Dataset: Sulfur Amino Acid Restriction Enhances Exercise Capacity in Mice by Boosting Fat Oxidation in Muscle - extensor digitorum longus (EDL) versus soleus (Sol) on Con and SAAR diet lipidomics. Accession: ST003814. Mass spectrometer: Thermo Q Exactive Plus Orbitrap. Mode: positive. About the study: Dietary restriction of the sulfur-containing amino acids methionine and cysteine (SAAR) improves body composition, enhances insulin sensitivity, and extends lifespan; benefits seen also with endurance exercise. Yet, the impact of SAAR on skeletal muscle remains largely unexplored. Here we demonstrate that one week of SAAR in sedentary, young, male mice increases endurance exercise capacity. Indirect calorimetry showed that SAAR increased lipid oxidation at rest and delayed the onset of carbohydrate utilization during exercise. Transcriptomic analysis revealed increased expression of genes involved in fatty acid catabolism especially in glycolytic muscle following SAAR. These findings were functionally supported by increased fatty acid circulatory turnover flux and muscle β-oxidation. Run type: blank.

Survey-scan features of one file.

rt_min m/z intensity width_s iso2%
7.21 498.379 1.1e5 62 -
7.21 512.394 8.5e4 71 -
7.21 446.347 6.7e4 42 -
7.21 686.447 6.1e4 22 -
7.23 437.373 2.1e5 9 -
7.23 526.280 1.8e5 12 -
7.23 360.327 1.6e5 19 -
7.23 309.204 1.1e5 42 -
7.23 416.337 9.3e4 42 -
7.23 307.187 7.7e4 58 -
7.23 343.131 7.5e4 10 -
7.23 598.431 7.2e4 46 -
7.23 540.425 7.0e4 10 -
7.23 270.315 6.9e4 6 -
7.25 377.166 2.0e5 19 -
7.25 419.316 1.5e5 7 -
7.25 338.302 1.0e5 13 -
7.25 542.405 9.8e4 72 -
7.25 644.436 9.5e4 65 -
7.25 570.400 9.5e4 67 -
7.25 554.384 9.2e4 12 -
7.25 458.383 8.6e4 55 -
7.25 365.268 8.1e4 25 -
7.25 718.473 6.7e4 30 -
7.25 293.247 6.3e4 17 -
7.25 492.353 5.6e4 10 -
7.28 397.303 1.4e5 6 -
7.28 484.363 1.3e5 70 -
7.28 360.310 1.2e5 9 -
7.28 414.357 9.9e4 25 -
7.28 812.502 9.4e4 6 -
7.28 540.316 9.1e4 7 -
7.28 539.709 8.8e4 6 -
7.28 688.463 7.0e4 48 -
7.30 768.476 2.2e5 10 -
7.30 540.410 1.8e5 14 -
7.30 688.520 1.5e5 9 -
7.30 374.326 1.2e5 10 -
7.30 354.285 1.0e5 22 -
7.30 313.321 8.8e4 7 -
7.30 792.567 8.7e4 7 -
7.30 369.227 7.1e4 15 -
7.33 756.520 2.0e5 17 -
7.33 734.507 1.9e5 16 -
7.33 353.268 1.1e5 30 -
7.33 337.235 1.0e5 48 -
7.33 746.432 7.0e4 7 -
7.33 790.458 6.9e4 9 -
7.35 341.174 2.4e5 16 -
7.35 251.200 2.3e5 77 -
7.35 748.541 1.6e5 20 -
7.35 350.305 1.3e5 35 -
7.35 712.495 1.3e5 16 -
7.35 367.284 1.2e5 26 -
7.35 774.557 1.1e5 9 -
7.35 426.357 1.0e5 14 -
7.35 878.082 9.9e4 9 -
7.35 476.299 9.0e4 12 -
7.35 383.221 8.7e4 12 -
7.35 665.308 7.6e4 7 -
7.35 472.399 7.2e4 85 -
7.35 554.405 6.0e4 19 -
7.35 256.263 6.0e4 12 -
7.35 335.258 5.6e4 23 -
7.37 372.310 1.5e5 13 -
7.37 452.321 1.1e5 15 -
7.37 454.235 1.1e5 12 -
7.37 517.371 9.4e4 9 -
7.37 381.299 7.9e4 12 -
7.37 398.326 7.6e4 23 -
7.37 387.271 7.5e4 15 -
7.37 440.373 7.4e4 48 -
7.37 275.258 7.2e4 9 -
7.37 612.411 6.3e4 9 -
7.37 668.970 5.8e4 9 -
7.37 460.363 5.7e4 12 -
7.40 704.515 2.4e5 17 -
7.40 454.389 1.5e5 13 -
7.40 473.345 1.2e5 9 -
7.40 690.480 1.2e5 19 -
7.40 626.390 1.2e5 10 -
7.40 500.394 1.1e5 83 -
7.40 407.336 1.1e5 10 -
7.40 678.442 1.1e5 77 -
7.40 670.416 8.7e4 13 -
7.40 462.353 7.6e4 6 -
7.40 496.421 7.4e4 7 -
7.42 400.342 2.1e5 13 -
7.42 796.541 2.1e5 9 -
7.42 365.289 1.9e5 23 -
7.42 357.147 1.6e5 15 -
7.42 428.373 1.3e5 16 -
7.42 429.318 1.2e5 9 -
7.42 408.368 1.2e5 12 -
7.42 605.440 1.0e5 9 -
7.42 602.427 1.0e5 77 -
7.42 646.453 9.8e4 33 -
7.42 465.249 9.7e4 10 -
7.42 421.223 9.5e4 9 -
7.42 386.326 9.1e4 35 -
7.42 444.368 9.0e4 48 -
7.42 577.409 8.4e4 6 -
7.42 586.431 8.1e4 68 -
7.42 582.364 7.9e4 10 -
7.42 561.414 7.8e4 6 -
7.42 377.266 7.5e4 7 -
7.42 474.379 7.4e4 43 -
7.42 426.321 7.2e4 22 -
7.45 309.205 2.3e5 17 -
7.45 335.165 1.5e5 13 -
7.45 467.205 9.9e4 15 -
7.45 309.278 8.9e4 12 -
7.45 488.394 6.3e4 10 -
7.47 598.452 2.0e5 13 -
7.47 634.416 1.8e5 15 -
7.47 329.316 7.5e4 6 -
7.47 402.321 7.2e4 22 -
7.47 496.399 6.0e4 12 -
7.47 311.116 5.9e4 7 -
7.47 554.441 5.3e4 78 -
7.50 318.300 1.6e5 12 -
7.50 524.361 1.4e5 9 -
7.50 725.365 1.3e5 10 -
7.50 307.263 1.3e5 28 -
7.50 515.551 1.1e5 7 -
7.50 280.261 9.8e4 15 -
7.50 438.342 7.8e4 13 -
7.50 410.326 6.3e4 6 -
7.50 392.264 5.3e4 15 -
7.52 502.348 2.1e5 9 -
7.52 986.662 1.8e5 9 -
7.52 470.383 1.4e5 67 -
7.52 366.299 1.2e5 49 -
7.52 430.352 9.9e4 38 -
7.52 556.420 8.8e4 42 -
7.52 464.373 7.0e4 168 -
7.52 349.273 6.4e4 55 -
7.52 468.369 6.3e4 9 -
7.52 502.410 5.8e4 12 -
7.54 498.415 1.2e5 23 -
7.54 377.196 1.1e5 25 -
7.54 484.399 1.1e5 51 -
7.54 445.313 1.1e5 15 -
7.54 423.331 1.0e5 20 -
7.54 534.379 9.9e4 9 -
7.54 491.374 9.7e4 13 -
7.54 547.367 8.2e4 15 -
7.54 407.276 7.8e4 10 -
7.54 279.195 7.7e4 15 -
7.54 305.247 7.5e4 81 -
7.54 519.343 7.2e4 7 -
7.54 630.458 5.5e4 12 -
7.57 480.334 2.2e5 9 -
7.57 321.263 1.4e5 13 -
7.57 425.325 9.3e4 15 -
7.57 323.258 8.8e4 55 -
7.57 616.442 7.6e4 51 -
7.57 806.582 7.1e4 7 -
7.57 327.078 6.4e4 9 -
7.57 776.437 6.3e4 6 -
7.57 432.331 4.4e4 12 -
7.59 656.494 1.0e5 10 -
7.59 314.341 9.8e4 9 -
7.59 594.973 9.8e4 61 -
7.59 289.256 9.8e4 10 -
7.59 512.430 7.9e4 79 -
7.59 379.282 6.9e4 7 -
7.59 878.118 6.1e4 6 -
7.62 450.255 1.8e5 15 -
7.62 424.211 1.4e5 15 -
7.62 762.556 1.3e5 10 -
7.62 520.395 1.1e5 10 -
7.62 554.905 9.7e4 155 -
7.62 502.235 9.6e4 12 -
7.62 310.234 9.2e4 12 -
7.62 349.135 9.0e4 13 -
7.62 331.187 8.6e4 15 -
7.62 371.116 8.0e4 10 -
7.62 507.293 7.7e4 9 -
7.62 448.240 7.6e4 12 -
7.62 569.905 6.2e4 12 -
7.62 379.320 5.5e4 7 -
7.64 436.308 2.3e5 9 -
7.64 299.161 1.8e5 13 -
7.64 452.242 1.2e5 15 -
7.64 330.336 1.0e5 9 -
7.64 300.289 7.5e4 10 -
7.64 325.273 7.5e4 26 -
7.64 738.390 7.2e4 10 -
7.64 415.352 6.0e4 7 -
7.64 702.499 5.7e4 6 -
7.64 281.211 5.4e4 9 -
7.64 526.431 4.9e4 7 -
7.66 718.530 1.9e5 10 -
7.66 371.162 1.8e5 16 -
7.66 402.227 1.5e5 12 -
7.66 496.384 1.2e5 13 -
7.66 281.171 1.1e5 9 -
7.66 481.373 8.4e4 12 -
7.66 283.226 7.9e4 59 -
